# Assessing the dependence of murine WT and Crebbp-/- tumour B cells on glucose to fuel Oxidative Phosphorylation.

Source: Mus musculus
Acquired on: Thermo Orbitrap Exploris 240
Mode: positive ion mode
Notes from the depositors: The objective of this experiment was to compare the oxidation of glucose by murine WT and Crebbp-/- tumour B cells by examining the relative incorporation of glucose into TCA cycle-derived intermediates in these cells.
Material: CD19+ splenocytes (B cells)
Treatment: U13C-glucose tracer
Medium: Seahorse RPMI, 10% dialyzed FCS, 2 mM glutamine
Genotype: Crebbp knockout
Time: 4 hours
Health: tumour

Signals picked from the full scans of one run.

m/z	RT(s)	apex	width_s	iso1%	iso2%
95.061	10	8.4e5	6	-	-
85.076	13	8.2e5	4	-	-
103.087	13	5.9e5	4	-	-
98.071	13	2.9e5	4	-	-
101.071	13	1.5e5	4	-	-
95.061	14	8.4e5	25	-	-
87.055	18	5.7e4	36	-	-
194.085	20	8.4e5	19	-	-
103.087	21	9.6e5	4	-	-
98.071	21	8.9e5	4	-	-
124.087	21	3.3e5	5	-	-
101.071	21	2.1e5	4	-	-
212.089	22	2.2e5	17	-	-
112.087	26	1.2e6	4	-	-
212.089	38	2.6e5	26	-	-
85.076	38	1.8e5	4	-	-
103.087	38	1.6e5	4	-	-
95.061	42	8.4e5	7	-	-
213.101	43	8.9e4	29	-	-
339.170	44	7.0e4	7	-	-
85.076	46	4.4e5	4	-	-
103.087	46	3.9e5	4	-	-
95.061	47	8.5e5	5	-	-
186.124	47	3.8e5	10	-	-
95.061	52	8.5e5	7	-	-
85.076	55	9.7e5	4	-	-
98.071	55	8.1e5	4	-	-
103.087	55	6.6e5	4	-	-
182.190	55	6.0e5	35	-	-
124.087	55	2.6e5	4	-	-
550.709	58	1.2e5	44	-	-
339.170	59	8.8e4	6	-	-
212.098	62	7.3e5	4	-	-
98.071	64	4.5e5	4	-	-
101.071	64	3.0e5	4	-	-
126.103	64	1.7e5	4	-	-
124.087	64	1.4e5	5	-	-
87.055	64	1.0e5	4	-	-
140.082	64	6.1e4	13	-	-
95.061	67	8.0e5	20	-	-
85.076	69	5.5e5	5	-	-
103.087	69	3.8e5	3	-	-
212.102	69	3.4e5	12	-	-
858.528	69	1.1e5	6	-	-
213.095	70	4.5e5	8	-	-
214.099	70	4.0e5	6	-	-
280.121	70	2.8e5	10	-	-
228.123	70	2.6e5	16	-	-
421.200	70	1.4e5	5	-	-
771.515	70	1.1e5	6	-	-
314.179	70	8.4e4	6	-	-
438.180	70	7.7e4	5	-	-
212.099	71	1.2e6	4	-	-
792.575	71	1.1e6	4	46	-
577.519	71	5.7e5	5	51	-
794.591	71	4.3e5	4	40	-
212.088	71	4.2e5	22	-	-
92.950	71	3.9e5	4	-	-
212.103	71	3.4e5	4	-	-
384.221	71	3.2e5	8	-	-
422.185	71	2.2e5	5	-	-
339.290	71	2.1e5	7	-	-
505.222	71	2.0e5	6	-	-
506.206	71	1.4e5	4	-	-
380.174	71	1.3e5	5	-	-
862.559	71	1.3e5	5	-	-
100.510	71	1.1e5	4	-	-
196.080	71	9.8e4	5	-	-
396.169	71	9.4e4	4	-	-
262.144	71	8.1e4	6	-	-
410.184	71	7.6e4	4	-	-
627.535	71	1.0e6	6	35	-
834.529	71	6.2e5	9	70	-
887.565	71	5.6e5	6	44	-
816.577	71	3.5e5	4	-	-
864.575	71	2.2e5	5	-	-
860.543	71	2.2e5	5	-	-
599.504	71	2.2e5	5	-	-
93.061	71	2.0e5	5	-	-
580.530	71	1.8e5	4	-	-
822.529	71	1.7e5	5	-	-
885.549	71	1.6e5	5	-	-
672.343	71	1.5e5	4	-	-
578.275	71	1.4e5	9	-	-
492.324	71	1.4e5	5	-	-
863.565	71	1.1e5	5	-	-
762.528	72	1.1e6	7	49	-
760.514	72	6.3e5	8	49	49
786.529	72	6.0e5	6	49	101
880.593	72	4.1e5	9	59	-
784.513	72	4.0e5	9	60	-
859.534	72	2.3e5	7	-	-
852.559	72	2.1e5	5	-	-
87.616	72	1.5e5	5	-	-
90.283	72	1.1e5	4	-	-
351.578	73	4.4e5	12	-	-
460.294	73	2.4e5	3	-	-
84.397	74	9.8e5	5	-	-
698.500	74	5.3e5	12	47	-
554.176	74	3.5e5	7	-	-
662.572	74	3.4e5	13	-	-
81.618	74	3.1e5	21	-	-
84.947	74	2.8e5	14	-	-
660.556	74	2.5e5	4	-	-
818.569	74	2.4e5	19	-	-
88.062	74	2.3e5	14	-	-
87.838	74	1.7e5	7	-	-
734.498	74	1.6e5	7	-	-
536.166	75	1.1e6	12	-	-
779.579	75	1.0e6	18	-	-
771.564	75	9.7e5	15	31	-
670.468	75	9.6e5	6	55	-
770.566	75	9.4e5	15	-	-
854.570	75	7.6e5	12	65	-
70.927	75	6.9e5	10	-	-
778.540	75	6.0e5	13	56	-
757.585	75	5.1e5	15	-	-
72.815	75	4.9e5	8	-	-
772.528	75	4.4e5	16	-	-
83.170	75	4.1e5	10	-	-
861.621	75	4.1e5	15	-	-
684.203	75	3.9e5	12	-	-
705.562	75	3.5e5	21	-	-
85.399	75	3.5e5	4	-	-
84.844	75	3.5e5	4	-	-
92.734	75	3.2e5	5	-	-
85.395	75	3.1e5	17	-	-
824.617	75	3.0e5	19	-	-
71.038	75	2.5e5	5	-	-
842.647	75	2.5e5	5	-	-
738.508	75	2.4e5	8	-	-
426.277	75	2.0e5	4	-	-
82.280	75	1.7e5	5	-	-
85.059	75	1.5e5	5	-	-
610.185	76	8.5e5	8	45	-
351.243	76	7.3e5	10	-	-
538.520	76	5.6e5	9	-	-
88.290	76	5.5e5	5	-	-
89.731	76	4.9e5	13	-	-
84.733	76	4.3e5	6	-	-
749.581	76	4.1e5	7	-	-
674.506	76	3.7e5	12	-	-
538.163	76	3.4e5	5	-	-
90.956	76	3.2e5	15	-	-
628.552	76	3.0e5	8	-	-
700.572	76	2.8e5	14	-	-
83.281	76	2.0e5	7	-	-
425.363	76	1.9e5	7	-	-
612.165	76	1.5e5	5	-	-
89.619	77	1.0e6	13	-	-
858.601	77	1.0e6	9	55	-
89.955	77	8.0e5	12	-	-
728.560	77	7.2e5	15	-	-
719.542	77	6.6e5	17	-	-
862.632	77	6.5e5	12	-	-
816.591	77	5.6e5	11	55	-
730.574	77	5.1e5	19	61	-
856.586	77	4.9e5	17	73	-
816.554	77	4.3e5	11	-	-
690.506	77	4.0e5	15	-	-
782.523	77	3.9e5	11	-	-
389.112	77	3.5e5	10	-	-
646.614	77	3.2e5	8	-	-
88.066	77	3.0e5	14	-	-
840.644	77	3.0e5	23	-	-
480.158	77	3.0e5	7	-	-
89.842	77	2.9e5	16	-	-
463.131	77	2.5e5	5	-	-
90.178	77	2.5e5	17	-	-
680.481	77	2.0e5	7	-	-
92.621	77	1.8e5	5	-	-
83.618	77	1.6e5	6	-	-
795.574	78	9.2e5	15	-	-
790.619	78	8.6e5	15	-	-
758.534	78	7.6e5	12	-	-
526.362	78	6.0e5	8	48	-
616.463	78	5.2e5	11	-	-
706.593	78	4.9e5	18	-	-
660.490	78	4.3e5	10	-	-
602.448	78	4.2e5	9	-	-
864.648	78	4.0e5	15	-	-
190.147	78	3.6e5	6	-	-
821.590	78	3.3e5	10	-	-
646.474	78	3.0e5	9	-	-
81.730	78	2.9e5	15	-	-
88.401	78	2.9e5	18	-	-
86.728	78	2.8e5	8	-	-
703.546	78	2.5e5	17	-	-
645.075	78	2.4e5	5	-	-
195.643	78	2.4e5	7	-	-
90.290	78	1.9e5	9	-	-
92.845	78	1.8e5	8	-	-
536.504	78	1.7e5	8	-	-
741.640	79	1.2e6	19	-	-
720.554	79	1.1e6	15	44	-
754.540	79	1.1e6	13	42	-
87.288	79	1.0e6	15	-	-
81.619	79	8.8e5	16	-	-
87.512	79	8.3e5	16	-	-
203.081	79	7.2e5	22	-	-
